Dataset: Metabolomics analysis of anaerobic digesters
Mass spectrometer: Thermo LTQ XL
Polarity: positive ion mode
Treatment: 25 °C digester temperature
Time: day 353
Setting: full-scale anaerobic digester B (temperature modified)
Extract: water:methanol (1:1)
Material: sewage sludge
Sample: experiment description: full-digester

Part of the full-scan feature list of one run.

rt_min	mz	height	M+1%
15.46	219.013	7.4e3	-
15.48	98.975	3.3e4	-
15.48	194.659	8.2e3	-
15.49	294.929	4.2e4	-
15.49	146.093	1.9e4	-
15.49	199.001	1.6e4	-
15.49	158.001	9.0e3	-
15.49	301.008	8.2e3	-
15.49	415.958	7.2e3	-
15.51	158.985	2.7e4	-
15.51	256.953	2.2e4	-
15.51	256.939	1.6e4	-
15.51	326.067	1.5e4	-
15.51	288.117	1.4e4	-
15.51	243.287	1.2e4	-
15.51	157.997	8.7e3	-
15.51	208.990	8.2e3	-
15.52	391.224	1.1e4	-
15.52	167.110	9.3e3	-
15.52	355.944	9.2e3	-
15.52	98.965	7.1e3	-
15.54	286.120	1.8e4	-
15.54	166.113	1.6e4	-
15.54	59.047	9.0e3	-
15.55	164.106	5.0e4	-
15.57	77.071	2.9e4	-
15.57	112.895	1.8e4	-
15.57	163.132	1.0e4	-
15.58	259.059	1.1e4	-
15.58	330.897	1.1e4	-
15.58	207.159	1.0e4	-
15.60	81.987	4.8e4	-
15.60	268.103	1.1e4	-
15.60	239.106	7.9e3	-
15.61	287.116	7.9e4	-
15.63	165.109	2.3e5	6
15.63	164.114	4.9e4	-
15.63	98.975	2.6e4	-
15.63	114.091	1.9e4	-
15.63	213.934	1.6e4	-
15.63	81.520	1.6e4	-
15.63	356.472	1.5e4	-
15.63	164.121	1.1e4	-
15.63	96.921	1.0e4	-
15.64	326.067	1.6e4	-
15.64	321.130	1.1e4	-
15.64	306.264	9.6e3	-
15.64	83.060	9.2e3	-
15.65	200.019	4.8e4	21
15.65	146.099	1.2e4	-
15.65	391.224	1.1e4	-
15.65	436.944	9.4e3	-
15.68	411.321	9.5e3	-
15.68	72.879	8.3e3	-
15.68	98.966	7.2e3	-
15.70	279.159	2.4e4	-
15.70	325.072	2.0e4	-
15.70	193.142	8.1e3	-
15.70	172.152	7.8e3	-
15.71	151.096	1.9e4	-
15.71	146.094	1.4e4	-
15.71	512.930	1.1e4	-
15.73	435.250	2.6e4	-
15.74	286.107	1.5e4	-
15.74	139.992	1.1e4	-
15.74	139.989	1.1e4	-
15.74	164.140	1.0e4	-
15.74	273.167	7.4e3	-
15.76	167.110	7.0e3	-
15.77	479.276	3.9e4	-
15.77	286.121	1.2e4	-
15.80	165.109	1.9e5	-
15.80	88.075	1.2e5	-
15.80	287.116	7.2e4	-
15.80	242.284	5.7e4	-
15.80	158.985	3.0e4	-
15.80	90.525	1.4e4	-
15.80	143.994	9.9e3	-
15.80	459.351	9.6e3	-
15.80	309.098	8.7e3	-
15.82	77.071	2.2e4	-
15.82	222.026	1.3e4	-
15.82	277.104	8.6e3	-
15.83	105.042	1.6e4	-
15.83	164.080	1.3e4	-
15.83	208.557	1.1e4	-
15.83	302.305	1.0e4	-
15.83	181.979	9.4e3	-
15.83	258.972	8.4e3	-
15.85	200.028	2.5e4	-
15.85	185.021	8.1e3	-
15.86	164.107	6.4e4	-
15.86	200.019	3.7e4	-
15.86	202.027	2.1e4	-
15.86	326.067	1.3e4	-
15.86	163.132	1.2e4	-
15.86	114.893	1.0e4	-
15.86	208.990	9.9e3	-
15.86	162.989	7.0e3	-
15.88	325.072	1.9e4	-
15.88	158.002	1.1e4	-
15.88	139.989	1.1e4	-
15.88	109.076	1.1e4	-
15.88	262.041	8.1e3	-
15.89	150.094	9.0e3	-
15.89	180.995	7.9e3	-
15.91	165.109	2.1e5	-
15.91	130.158	1.2e5	-
15.91	232.928	1.1e4	-
15.91	117.113	1.0e4	-
15.91	157.996	9.4e3	-
15.92	287.116	6.6e4	-
15.92	197.955	1.4e4	-
15.92	177.006	8.5e3	-
15.92	193.143	8.4e3	-
15.92	200.945	8.4e3	-
15.92	233.077	6.9e3	-
15.94	59.053	7.8e3	-
15.94	65.019	7.3e3	-
15.95	158.986	1.5e4	-
15.95	301.983	9.4e3	-
15.97	164.106	4.6e4	-
15.97	199.180	1.2e4	-
15.97	267.172	1.1e4	-
15.97	168.122	8.8e3	-
15.98	118.086	3.2e4	-
15.98	164.140	1.1e4	-
15.98	102.033	8.2e3	-
16.00	474.974	2.0e4	-
16.00	258.971	1.1e4	-
16.00	302.305	1.1e4	-
16.00	282.013	8.6e3	-
16.01	165.109	2.0e5	-
16.01	77.071	1.8e4	-
16.03	59.061	2.4e4	-
16.03	286.118	2.1e4	-
16.03	256.946	1.2e4	-
16.03	406.202	7.9e3	-
16.04	325.072	1.8e4	-
16.04	96.921	1.3e4	-
16.04	240.015	9.3e3	-
16.05	200.028	2.8e4	-
16.05	286.106	1.2e4	-
16.07	155.154	9.0e3	-
16.08	98.975	2.2e4	-
16.10	114.091	1.6e4	-
16.10	356.472	1.5e4	-
16.11	207.159	1.2e4	-
16.13	81.520	1.3e4	-
16.13	104.107	1.1e4	-
16.14	118.086	3.1e4	-
16.14	105.042	2.0e4	-
16.14	124.086	1.3e4	-
16.14	165.050	1.1e4	-
16.14	109.076	9.7e3	-
16.14	267.171	9.2e3	-
16.14	59.073	8.9e3	-
16.16	325.072	1.8e4	-
16.16	218.974	1.1e4	-
16.17	165.109	1.7e5	-
16.17	301.984	1.1e4	-
16.17	302.305	9.3e3	-
16.17	172.152	7.0e3	-
16.19	200.019	3.7e4	-
16.19	69.044	7.2e3	-
16.20	105.042	1.2e4	-
16.20	243.287	1.1e4	-
16.20	158.980	8.9e3	-
16.20	200.009	7.2e3	-
16.22	146.094	1.6e4	-
16.22	200.031	1.2e4	-
16.22	193.142	8.8e3	-
16.23	60.057	1.1e4	-
16.23	177.006	1.1e4	-
16.23	411.321	9.1e3	-
16.23	222.026	8.0e3	-
16.23	261.131	7.9e3	-
16.25	165.109	1.7e5	-
16.26	164.107	6.4e4	-
16.26	164.113	5.7e4	-
16.26	200.014	1.2e4	-
16.28	87.091	1.0e5	-
16.28	81.987	5.2e4	-
16.28	153.090	1.0e4	-
16.31	144.981	3.9e4	-
16.31	325.072	1.8e4	-
16.31	240.015	1.0e4	-
16.31	306.263	9.6e3	-
16.31	167.110	8.5e3	-
16.31	98.000	8.4e3	-
16.32	287.116	8.1e4	-
16.32	163.968	3.0e4	-
16.32	104.107	1.4e4	-
16.32	223.005	1.1e4	-
16.32	146.099	9.1e3	-
16.32	239.105	7.9e3	-
16.34	165.109	1.7e5	-
16.34	117.113	1.8e4	-
16.34	180.994	1.0e4	-
16.34	330.336	8.7e3	-
